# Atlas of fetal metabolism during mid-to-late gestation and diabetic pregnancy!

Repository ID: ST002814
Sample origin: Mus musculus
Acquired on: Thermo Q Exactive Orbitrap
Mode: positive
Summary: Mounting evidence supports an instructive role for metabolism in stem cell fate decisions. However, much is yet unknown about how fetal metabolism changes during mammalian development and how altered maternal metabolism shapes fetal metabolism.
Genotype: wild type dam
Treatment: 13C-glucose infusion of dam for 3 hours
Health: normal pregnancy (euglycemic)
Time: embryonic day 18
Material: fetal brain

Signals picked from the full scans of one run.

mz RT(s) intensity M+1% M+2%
118.050 1225 5.6e3 - -
180.101 1225 4.5e3 - -
298.921 1229 5.6e3 - -
179.010 1232 4.5e3 - -
212.136 1236 1.6e4 - -
180.964 1236 9.0e3 - -
406.886 1236 8.1e3 - -
306.927 1236 7.2e3 - -
284.294 1236 4.9e3 - -
358.887 1236 4.7e3 - -
145.086 1236 4.3e3 - -
124.041 1239 1.0e4 - -
143.070 1239 6.4e3 - -
296.917 1239 5.3e3 - -
107.086 1239 5.2e3 - -
362.897 1243 1.1e4 - -
278.927 1243 8.0e3 - -
175.107 1243 4.7e3 - -
228.950 1246 1.3e4 - -
274.935 1246 5.0e3 - -
127.112 1246 4.8e3 - -
174.076 1246 4.6e3 - -
99.055 1249 5.2e3 - -
437.896 1249 4.7e3 - -
212.130 1253 5.0e4 - -
142.948 1253 2.4e4 - -
200.950 1253 7.6e3 - -
121.973 1253 5.7e3 - -
187.107 1253 5.4e3 - -
212.054 1256 2.1e4 - -
340.914 1256 1.7e4 - -
212.067 1256 7.6e3 - -
144.043 1256 5.9e3 - -
262.937 1260 9.5e3 - -
264.933 1260 5.9e3 - -
280.910 1260 5.0e3 - -
118.073 1260 4.2e3 - -
206.943 1263 1.3e4 - -
218.948 1267 2.4e4 - -
223.953 1267 7.2e3 - -
